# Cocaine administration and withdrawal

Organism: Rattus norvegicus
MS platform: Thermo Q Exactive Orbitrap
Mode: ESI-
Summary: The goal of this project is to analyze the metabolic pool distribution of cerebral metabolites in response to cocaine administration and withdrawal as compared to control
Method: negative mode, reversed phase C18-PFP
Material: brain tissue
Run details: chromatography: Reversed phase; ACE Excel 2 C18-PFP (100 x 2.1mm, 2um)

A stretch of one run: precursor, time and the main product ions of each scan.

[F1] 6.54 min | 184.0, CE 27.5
88.9; 735
101.0; 237
108.8; 156
125.1; 150
137.0; 203
139.1; 770
140.0; 287
165.0; 999
170.9; 137
173.8; 133

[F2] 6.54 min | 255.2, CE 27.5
183.1; 18
233.0; 86
236.1; 216
236.8; 999
237.9; 65
238.9; 32
241.9; 16
245.8; 99
246.7; 81
255.3; 329

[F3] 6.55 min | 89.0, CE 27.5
88.9; 999

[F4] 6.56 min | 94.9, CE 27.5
94.1; 64
95.0; 999

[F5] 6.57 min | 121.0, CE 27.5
77.1; 18
93.1; 6
121.0; 999

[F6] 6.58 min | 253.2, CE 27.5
209.1; 39
230.7; 98
234.1; 247
234.9; 999
236.0; 82
238.1; 46
239.1; 36
240.0; 35
244.7; 40
252.9; 189

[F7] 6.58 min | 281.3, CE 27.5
193.3; 197
237.1; 918
238.2; 301
258.6; 839
260.0; 594
263.0; 799
271.1; 999
272.2; 698
273.1; 486
281.5; 345

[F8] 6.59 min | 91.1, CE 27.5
59.0; 54
61.1; 5
70.9; 59
89.1; 37
90.9; 999

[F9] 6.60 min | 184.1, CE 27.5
68.9; 130
88.9; 372
101.0; 126
109.1; 87
125.1; 75
139.0; 999
140.5; 119
141.2; 77
165.0; 619
166.0; 109

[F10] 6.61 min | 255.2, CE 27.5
183.1; 39
211.0; 76
223.0; 39
235.9; 247
236.9; 999
237.8; 66
245.0; 70
246.0; 126
247.0; 139
255.0; 237

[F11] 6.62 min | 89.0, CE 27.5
88.9; 999

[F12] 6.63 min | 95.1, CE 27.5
58.0; 2
77.1; 1
94.9; 999

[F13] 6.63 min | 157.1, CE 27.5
100.9; 17
111.6; 17
113.0; 60
114.0; 8
125.2; 21
129.1; 7
137.0; 10
138.0; 10
139.0; 69
157.1; 999

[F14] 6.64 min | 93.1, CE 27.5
92.9; 999

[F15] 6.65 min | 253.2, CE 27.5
181.9; 20
208.9; 81
226.2; 27
231.4; 129
233.9; 152
234.9; 999
235.9; 120
243.1; 135
244.1; 120
253.1; 104

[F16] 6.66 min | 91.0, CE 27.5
59.0; 47
70.9; 74
75.0; 5
89.0; 47
91.0; 999

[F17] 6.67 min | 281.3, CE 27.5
235.0; 136
236.9; 165
237.9; 234
254.9; 185
259.3; 363
262.9; 999
264.0; 182
271.8; 521
272.8; 375
281.1; 363

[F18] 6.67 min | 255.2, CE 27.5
192.4; 28
210.8; 74
233.0; 66
233.8; 19
236.1; 210
236.9; 999
237.8; 107
245.7; 94
246.7; 241
255.2; 544

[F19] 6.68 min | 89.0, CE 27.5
71.1; 14
88.9; 999

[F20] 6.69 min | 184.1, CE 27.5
89.1; 627
97.0; 388
109.2; 194
121.2; 215
139.0; 999
140.0; 288
140.9; 440
152.8; 178
165.0; 853
175.3; 419

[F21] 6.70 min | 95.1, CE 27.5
94.0; 94
94.9; 999

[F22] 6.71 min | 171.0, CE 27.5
70.9; 10
82.9; 21
125.2; 87
127.1; 308
128.1; 16
140.3; 16
141.0; 9
151.9; 46
153.0; 256
171.0; 999

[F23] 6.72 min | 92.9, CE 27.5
92.9; 999

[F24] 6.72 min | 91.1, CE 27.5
59.0; 45
71.0; 102
75.0; 6
89.0; 34
90.9; 999

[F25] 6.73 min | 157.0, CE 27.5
100.8; 28
111.2; 20
112.0; 33
113.0; 100
117.0; 10
125.0; 8
126.9; 8
138.1; 8
139.0; 70
157.1; 999

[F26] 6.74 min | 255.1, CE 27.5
167.4; 79
197.1; 106
210.7; 102
224.7; 50
235.9; 276
237.0; 999
238.0; 39
245.2; 192
246.0; 319
255.2; 583

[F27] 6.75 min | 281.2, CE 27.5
235.2; 108
237.0; 642
241.0; 128
259.2; 633
262.3; 168
263.0; 605
269.0; 189
271.4; 999
272.5; 614
281.1; 248

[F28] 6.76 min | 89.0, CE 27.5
88.9; 999

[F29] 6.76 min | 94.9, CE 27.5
94.9; 999

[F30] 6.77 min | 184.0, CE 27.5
89.0; 405
97.0; 132
109.0; 148
139.0; 999
141.1; 261
155.1; 176
161.5; 235
165.0; 805
166.0; 360
174.1; 195

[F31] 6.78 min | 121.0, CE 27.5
77.1; 18
100.8; 21
120.9; 999

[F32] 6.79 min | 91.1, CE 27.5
58.9; 50
70.9; 59
88.9; 39
90.9; 999

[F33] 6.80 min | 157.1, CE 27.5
98.0; 8
98.9; 10
100.9; 13
110.9; 36
112.4; 33
113.0; 71
127.0; 9
138.0; 7
139.1; 95
157.0; 999

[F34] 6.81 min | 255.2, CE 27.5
192.1; 48
210.8; 68
234.5; 49
236.0; 62
236.9; 999
238.0; 154
245.0; 46
246.0; 232
247.0; 86
255.1; 479

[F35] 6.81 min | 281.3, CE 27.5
187.4; 247
225.0; 214
237.2; 238
238.9; 328
258.8; 281
260.0; 225
263.1; 999
271.8; 645
272.5; 203
281.3; 426

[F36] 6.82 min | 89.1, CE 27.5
59.0; 5
71.1; 8
89.0; 999

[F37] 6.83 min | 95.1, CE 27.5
76.9; 4
94.8; 999

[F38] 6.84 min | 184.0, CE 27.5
88.9; 759
122.9; 200
137.0; 210
139.0; 804
140.1; 291
141.0; 414
155.1; 151
156.5; 170
165.1; 999
166.0; 253

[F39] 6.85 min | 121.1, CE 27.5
76.9; 39
93.0; 9
120.9; 999

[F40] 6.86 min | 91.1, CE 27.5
59.0; 59
70.9; 89
89.0; 41
90.9; 999

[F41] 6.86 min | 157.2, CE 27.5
101.0; 18
111.1; 16
113.0; 61
138.1; 10
138.9; 35
157.0; 999

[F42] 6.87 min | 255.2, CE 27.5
199.0; 47
211.1; 70
212.0; 52
236.0; 213
237.0; 999
237.9; 95
239.2; 48
245.3; 168
246.1; 335
255.3; 549

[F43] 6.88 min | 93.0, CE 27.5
91.9; 21
93.0; 999

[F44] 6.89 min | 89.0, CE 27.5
71.0; 9
88.9; 999

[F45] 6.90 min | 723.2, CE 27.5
606.8; 200
654.6; 934
659.6; 203
663.8; 568
682.9; 999
685.8; 73
701.1; 152
704.0; 803
711.1; 462

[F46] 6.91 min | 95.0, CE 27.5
94.1; 113
94.9; 999

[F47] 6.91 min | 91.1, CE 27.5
59.0; 59
71.0; 72
88.9; 83
90.9; 999

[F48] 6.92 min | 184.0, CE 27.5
88.9; 277
97.1; 230
101.1; 143
139.0; 796
140.0; 181
141.0; 143
165.0; 999
166.1; 207
166.9; 141
174.9; 237

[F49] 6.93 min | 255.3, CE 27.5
121.0; 32
167.2; 46
211.0; 77
226.2; 38
234.4; 41
237.0; 999
238.1; 155
245.8; 234
246.7; 398
255.2; 246

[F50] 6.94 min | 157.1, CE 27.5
100.9; 48
111.2; 11
112.1; 6
113.1; 88
115.9; 13
129.1; 8
139.0; 75
141.1; 13
147.8; 19
157.1; 999

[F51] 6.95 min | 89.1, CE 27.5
87.9; 77
88.9; 999

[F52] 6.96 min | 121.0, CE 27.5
76.9; 34
93.2; 10
121.0; 999

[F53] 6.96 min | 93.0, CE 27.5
92.9; 999

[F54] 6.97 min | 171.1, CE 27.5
124.9; 96
127.0; 267
129.2; 30
139.1; 27
143.1; 30
151.9; 29
152.6; 23
153.2; 126
154.1; 26
171.1; 999

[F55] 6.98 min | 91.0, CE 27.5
59.0; 57
71.0; 67
88.9; 35
91.0; 999

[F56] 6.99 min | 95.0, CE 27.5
94.1; 90
94.9; 999

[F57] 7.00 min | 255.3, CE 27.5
196.9; 71
210.9; 133
232.5; 47
234.0; 74
236.9; 999
238.0; 92
241.5; 37
246.0; 208
246.9; 215
255.1; 399

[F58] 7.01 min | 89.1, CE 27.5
58.9; 1
71.0; 5
88.8; 999

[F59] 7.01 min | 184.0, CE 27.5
68.9; 157
89.0; 462
101.2; 91
139.1; 923
139.9; 105
141.1; 99
155.2; 58
160.8; 60
163.0; 60
165.0; 999

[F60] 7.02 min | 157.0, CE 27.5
75.1; 10
95.0; 10
101.0; 16
111.0; 12
112.1; 8
113.0; 52
127.1; 12
137.3; 11
138.9; 84
157.0; 999
